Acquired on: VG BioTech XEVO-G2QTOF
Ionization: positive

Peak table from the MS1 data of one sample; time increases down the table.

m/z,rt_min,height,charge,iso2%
251.135,4.24,2.6e2,-,-
579.180,4.24,2.6e2,-,-
527.192,4.24,2.2e2,-,-
664.260,4.24,2.0e2,-,-
145.048,4.24,2.0e2,-,-
186.954,4.24,1.7e2,-,-
127.039,4.24,1.5e2,-,-
822.317,4.24,1.5e2,-,-
339.107,4.25,4.9e2,-,-
852.281,4.25,4.6e2,-,-
207.134,4.25,4.2e2,-,-
473.194,4.25,3.4e2,-,-
253.145,4.25,1.5e2,-,-
659.237,4.25,1.3e2,-,-
341.133,4.25,1.2e2,-,-
694.238,4.25,1.2e2,-,-
151.111,4.28,4.1e2,-,-
273.085,4.28,3.9e2,-,-
339.113,4.28,3.5e2,-,-
225.147,4.28,3.3e2,-,-
545.189,4.28,3.0e2,-,-
163.040,4.28,2.8e2,-,-
839.329,4.28,2.2e2,-,-
295.096,4.28,2.2e2,-,-
413.179,4.28,1.5e2,-,-
119.085,4.28,1.5e2,-,-
197.084,4.30,2.2e2,-,-
355.105,4.30,1.8e2,-,-
775.264,4.30,1.8e2,-,-
181.120,4.30,1.5e2,-,-
779.276,4.30,1.4e2,-,-
416.271,4.31,2.8e2,-,-
109.101,4.31,2.2e2,-,-
195.067,4.31,2.2e2,-,-
563.188,4.31,2.1e2,-,-
855.306,4.31,2.0e2,-,-
515.244,4.31,1.8e2,-,-
620.217,4.32,3.9e2,-,-
236.143,4.32,3.8e2,-,-
669.224,4.32,3.5e2,-,-
345.139,4.32,2.8e2,-,-
401.165,4.32,2.6e2,-,-
637.157,4.32,1.7e2,-,-
401.148,4.33,3.1e2,-,-
707.253,4.33,3.0e2,-,-
669.248,4.33,2.5e2,-,-
1036.435,4.33,2.3e2,-,-
595.194,4.33,1.8e2,-,-
155.105,4.33,1.7e2,-,-
221.154,4.33,1.2e2,-,-
579.386,4.35,5.0e2,-,-
485.221,4.35,2.4e2,-,-
834.261,4.35,2.3e2,-,-
837.258,4.35,2.0e2,-,-
724.238,4.35,1.3e2,-,-
852.267,4.37,4.4e2,-,-
351.143,4.37,2.7e2,-,-
251.132,4.37,2.6e2,-,-
291.094,4.37,2.1e2,-,-
149.133,4.37,2.0e2,-,-
608.293,4.37,1.4e2,-,-
130.051,4.37,1.1e2,-,-
534.204,4.37,1.1e2,-,-
639.245,4.37,1.1e2,-,-
337.122,4.38,3.1e2,-,-
405.143,4.38,2.9e2,-,-
678.266,4.38,2.1e2,-,-
644.243,4.38,2.0e2,-,-
141.090,4.38,1.8e2,-,-
853.290,4.38,1.5e2,-,-
592.296,4.38,1.3e2,-,-
135.080,4.38,1.1e2,-,-
500.192,4.41,3.6e2,-,-
182.984,4.41,2.0e2,-,-
646.198,4.41,2.0e2,-,-
267.156,4.41,1.4e2,-,-
171.992,4.41,1.4e2,-,-
620.273,4.41,1.4e2,-,-
573.191,4.41,1.2e2,-,-
682.212,4.42,3.0e2,-,-
111.017,4.42,2.6e2,-,-
705.249,4.42,2.3e2,-,-
781.320,4.42,1.3e2,-,-
664.277,4.42,1.2e2,-,-
605.260,4.43,4.3e2,-,-
491.179,4.43,2.9e2,-,-
1100.431,4.43,2.9e2,-,-
186.953,4.43,2.2e2,-,-
765.289,4.43,1.3e2,-,-
781.278,4.45,4.0e2,-,-
302.629,4.45,3.0e2,-,-
112.017,4.45,2.4e2,-,-
522.754,4.45,2.4e2,-,-
319.125,4.45,1.8e2,-,-
393.186,4.45,1.5e2,-,-
595.178,4.46,1.2e2,-,-
177.053,4.47,4.5e2,-,-
565.210,4.47,4.2e2,-,-
583.199,4.47,2.9e2,-,-
690.271,4.47,2.4e2,-,-
344.154,4.47,1.9e2,-,-
609.152,4.47,1.2e2,-,-
413.179,4.47,1.1e2,-,-
149.043,4.48,1.9e2,-,-
111.020,4.50,3.7e2,-,-
618.242,4.50,3.1e2,-,-
130.964,4.50,2.5e2,-,-
665.198,4.51,3.0e2,-,-
107.083,4.51,1.9e2,-,-
710.216,4.51,1.8e2,-,-
649.156,4.51,1.7e2,-,-
664.200,4.56,4.1e2,-,-
173.132,4.56,3.2e2,-,-
673.210,4.56,2.9e2,-,-
210.157,4.56,2.4e2,-,-
207.137,4.56,2.1e2,-,-
652.205,4.56,2.0e2,-,-
660.265,4.56,1.5e2,-,-
251.143,4.58,2.8e2,-,-
764.222,4.58,2.6e2,-,-
707.248,4.58,1.4e2,-,-
661.239,4.58,1.1e2,-,-
653.242,4.60,1.8e2,-,-
706.225,4.62,2.6e2,-,-
588.257,4.63,3.5e2,-,-
646.289,4.63,3.1e2,-,-
592.280,4.63,1.6e2,-,-
493.181,4.63,1.2e2,-,-
794.270,4.64,1.4e2,-,-
653.228,4.68,4.7e2,-,-
590.285,4.68,3.9e2,-,-
511.186,4.68,3.6e2,-,-
766.287,4.68,2.7e2,-,-
491.185,4.68,2.4e2,-,-
765.262,4.68,2.1e2,-,-
644.240,4.68,1.6e2,-,-
563.214,4.70,5.0e2,-,-
99.080,4.70,4.8e2,-,-
688.219,4.70,4.6e2,-,-
649.290,4.70,2.8e2,-,-
529.195,4.70,2.0e2,-,-
631.278,4.72,2.9e2,-,-
528.187,4.72,2.7e2,-,-
680.281,4.72,2.7e2,-,-
723.346,4.72,2.3e2,-,-
837.300,4.75,2.8e2,-,-
678.225,4.75,1.5e2,-,-
1290.386,4.77,4.0e2,-,-
805.327,4.77,2.6e2,-,-
511.202,4.77,2.6e2,-,-
821.279,4.80,1.4e2,-,-
763.257,4.83,4.3e2,-,-
663.258,4.83,3.4e2,1,-
649.302,4.83,2.2e2,-,-
154.990,4.83,1.1e2,-,-
787.314,4.85,3.4e2,-,-
449.241,4.85,2.3e2,-,-
171.993,4.85,1.2e2,-,-
735.315,4.85,1.1e2,-,-
678.242,4.87,4.8e2,-,-
609.170,4.87,4.1e2,-,-
652.237,4.87,2.9e2,-,-
112.018,4.87,1.5e2,-,-
130.967,4.90,1.8e2,-,-
137.095,4.94,3.5e2,-,-
207.065,4.96,2.6e2,-,-
620.283,4.96,2.5e2,-,-
265.180,4.96,2.4e2,-,-
662.223,4.96,1.7e2,-,-
499.202,4.96,1.4e2,-,-
628.268,4.98,2.7e2,-,-
467.251,4.98,2.3e2,-,-
111.018,4.98,1.8e2,-,-
235.167,4.98,1.3e2,-,-
211.167,5.00,3.0e2,-,-
680.249,5.00,2.8e2,-,-
123.117,5.00,1.4e2,-,-
305.244,5.02,1.1e2,-,-
175.150,5.07,1.8e2,-,-
607.086,5.07,1.2e2,-,-
171.149,5.07,1.2e2,-,-
749.297,5.09,3.0e2,-,-
1135.343,5.09,2.9e2,-,-
164.037,5.09,2.6e2,-,-
647.305,5.09,1.4e2,-,-
1019.383,5.11,4.3e2,-,-
550.216,5.11,3.9e2,-,-
293.212,5.11,1.2e2,-,-
357.258,5.11,1.1e2,-,-
463.170,5.13,4.7e2,-,-
473.164,5.13,2.8e2,-,-
550.198,5.13,1.9e2,-,-
647.281,5.13,1.5e2,-,-
665.116,5.13,1.2e2,-,-
649.160,5.18,2.0e2,-,-
663.114,5.20,4.9e2,-,-
623.139,5.20,4.8e2,-,-
554.241,5.20,3.4e2,-,-
618.282,5.20,2.5e2,-,-
643.203,5.20,1.5e2,-,-
624.156,5.20,1.5e2,-,-
221.192,5.20,1.4e2,-,-
339.260,5.20,1.3e2,-,-
339.252,5.22,2.2e2,-,-
207.136,5.22,1.4e2,-,-
723.349,5.24,4.6e2,-,-
691.219,5.24,2.6e2,-,-
207.064,5.24,2.1e2,-,-
127.039,5.24,1.7e2,-,-
149.931,5.24,1.1e2,-,-
1118.332,5.25,3.5e2,-,-
1119.350,5.25,3.4e2,-,-
1117.311,5.25,3.2e2,-,-
155.110,5.25,2.3e2,-,-
183.136,5.28,1.5e2,-,-
692.239,5.32,3.5e2,-,-
583.223,5.32,2.5e2,-,-
439.252,5.32,2.4e2,-,-
475.174,5.32,1.5e2,-,-
125.060,5.34,4.2e2,-,-
721.339,5.34,1.5e2,-,-
739.349,5.36,5.0e2,-,-
612.281,5.36,3.6e2,-,-
223.168,5.36,1.6e2,-,-
169.087,5.38,4.7e2,-,-
854.431,5.38,4.0e2,1,-
648.210,5.38,2.6e2,-,-
157.121,5.38,2.4e2,-,-
526.197,5.38,1.4e2,-,-
417.154,5.38,1.2e2,-,-
175.148,5.40,2.1e2,-,-
642.190,5.40,1.4e2,-,-
1035.364,5.40,1.3e2,-,-
763.131,5.45,3.1e2,-,-
342.226,5.45,2.8e2,-,-
659.374,5.45,2.4e2,-,-
1073.381,5.45,1.3e2,-,-
293.210,5.47,2.9e2,-,-
854.453,5.47,1.9e2,-,-
295.103,5.47,1.5e2,-,-
530.195,5.50,2.9e2,-,-
1290.331,5.50,2.8e2,-,-
541.264,5.53,2.8e2,-,-
569.212,5.53,2.5e2,-,-
155.106,5.53,1.9e2,-,-
852.421,5.57,2.3e2,1,-
139.111,5.59,2.8e2,-,-
648.204,5.59,2.2e2,-,-
614.268,5.59,1.1e2,-,-
1294.490,5.60,4.3e2,-,-
666.198,5.60,3.0e2,-,-
164.035,5.60,1.9e2,-,-
122.027,5.60,1.7e2,-,-
492.167,5.61,4.7e2,-,-
971.384,5.61,4.4e2,2,-
723.362,5.61,3.2e2,-,-
482.296,5.61,2.9e2,-,-
625.250,5.61,1.9e2,-,-
169.086,5.63,5.0e2,-,-
676.247,5.63,3.9e2,-,-
648.216,5.63,2.1e2,-,-
454.244,5.63,1.5e2,-,-
657.223,5.63,1.5e2,-,-
163.038,5.64,1.7e2,-,-
940.423,5.64,1.3e2,-,-
648.275,5.65,4.0e2,-,-
656.215,5.65,1.7e2,-,-
852.436,5.65,1.4e2,-,-
648.297,5.66,3.1e2,-,-
1289.171,5.66,2.7e2,-,-
153.128,5.66,1.8e2,-,-
967.868,5.66,1.4e2,-,-
620.279,5.69,4.8e2,-,-
1291.171,5.69,2.8e2,-,-
139.115,5.69,1.7e2,-,-
1305.823,5.69,1.4e2,-,-
157.123,5.69,1.2e2,-,-
466.269,5.70,4.2e2,-,-
639.327,5.70,3.5e2,-,-
764.223,5.70,2.0e2,1,-
705.266,5.70,1.9e2,-,-
549.233,5.70,1.8e2,-,-
541.259,5.70,1.8e2,-,-
455.267,5.70,1.8e2,-,-
447.185,5.70,1.6e2,-,-
183.139,5.70,1.5e2,-,-
125.095,5.70,1.1e2,-,-
300.655,5.72,4.0e2,-,-
493.189,5.72,3.6e2,-,-
707.368,5.72,3.6e2,-,-
295.595,5.72,1.8e2,-,-
155.108,5.72,1.6e2,-,-
439.282,5.72,1.5e2,-,-
639.145,5.72,1.2e2,-,-
625.187,5.72,1.1e2,-,-
646.243,5.73,2.0e2,-,-
110.021,5.73,1.9e2,-,-
595.183,5.73,1.7e2,-,-
512.192,5.74,4.7e2,1,-
493.171,5.74,2.8e2,-,-
662.275,5.74,2.6e2,-,-
441.300,5.74,2.6e2,-,-
639.177,5.75,3.2e2,-,-
186.955,5.75,1.5e2,-,-
662.399,5.75,1.2e2,-,-
679.402,5.76,3.8e2,-,-
648.229,5.76,1.8e2,-,-
171.138,5.76,1.4e2,-,-
650.296,5.76,1.4e2,-,-
158.961,5.77,4.7e2,-,-
661.406,5.77,2.1e2,-,-
171.150,5.77,1.2e2,-,-
706.219,5.79,4.8e2,-,-
545.199,5.79,1.6e2,-,-
493.203,5.79,1.2e2,-,-
149.930,5.82,1.2e2,-,-
618.274,5.84,3.5e2,-,-
528.205,5.84,2.8e2,-,-
181.089,5.84,2.7e2,-,-
612.149,5.84,2.2e2,-,-
531.197,5.84,1.8e2,-,-
583.211,5.84,1.1e2,-,-
493.182,5.87,4.5e2,1,-
612.260,5.87,3.0e2,-,-
552.223,5.87,2.2e2,-,-
1235.352,5.87,1.5e2,-,-
207.141,5.87,1.1e2,-,-
644.398,5.89,4.4e2,-,-
747.132,5.89,3.6e2,-,-
661.399,5.89,3.4e2,-,-
651.210,5.89,2.0e2,-,-
127.038,5.89,2.0e2,-,-
745.139,5.89,1.7e2,-,-
203.179,5.89,1.4e2,-,-
395.326,5.89,1.2e2,-,-
729.177,5.89,1.1e2,-,-
909.446,5.92,3.5e2,-,-
181.084,5.92,2.1e2,-,-
625.371,5.92,1.8e2,-,-
169.091,5.92,1.4e2,-,-
604.373,5.96,2.0e2,-,-
169.082,5.96,1.9e2,-,-
644.252,5.96,1.3e2,-,-
163.040,5.97,2.1e2,-,-
600.316,5.98,1.4e2,-,-
164.039,5.98,1.3e2,-,-
672.224,5.99,2.6e2,-,-
570.231,6.01,3.4e2,-,-
648.202,6.01,2.3e2,-,-
691.215,6.01,2.2e2,-,-
130.967,6.01,2.0e2,-,-
674.237,6.01,1.7e2,-,-
397.338,6.03,2.8e2,-,-
551.218,6.03,1.6e2,-,-
528.188,6.03,1.4e2,-,-
379.341,6.04,3.8e2,-,-
231.047,6.04,3.6e2,-,-
169.120,6.04,1.4e2,-,-
911.452,6.04,1.3e2,-,-
550.197,6.05,4.5e2,-,-
543.273,6.05,1.8e2,-,-
579.235,6.05,1.2e2,-,-
193.123,6.08,1.9e2,-,-
1082.339,6.08,1.8e2,-,-
1083.031,6.08,1.5e2,-,-
558.228,6.08,1.3e2,-,-
158.962,6.09,3.6e2,-,-
1082.454,6.09,1.9e2,-,-
477.200,6.09,1.5e2,-,-
808.398,6.09,1.4e2,-,-
649.209,6.09,1.2e2,-,-
630.275,6.10,3.0e2,-,-
441.305,6.10,2.9e2,-,-
622.191,6.10,2.4e2,-,-
560.211,6.10,1.6e2,-,-
186.957,6.11,1.7e2,-,-
442.303,6.11,1.7e2,-,-
148.059,6.11,1.8e2,-,-
666.225,6.12,1.7e2,-,-
511.199,6.12,1.6e2,-,-
171.991,6.12,1.3e2,-,-
1082.600,6.12,1.3e2,-,-
184.986,6.12,1.3e2,-,-
673.315,6.12,1.4e2,-,-
513.204,6.12,1.2e2,-,-
224.166,6.12,1.1e2,-,-
188.954,6.12,1.1e2,-,-
503.208,6.12,1.9e2,-,-
1082.881,6.12,1.4e2,-,-
139.112,6.12,1.2e2,-,-
449.107,6.12,1.1e2,-,-
648.239,6.12,1.1e2,-,-
483.205,6.12,2.8e2,-,-
239.160,6.12,1.5e2,-,-
643.383,6.12,1.3e2,-,-
109.101,6.12,1.3e2,-,-
135.117,6.12,1.3e2,-,-
182.986,6.12,1.2e2,-,-
113.016,6.12,1.1e2,-,-
539.221,6.13,1.8e2,-,-
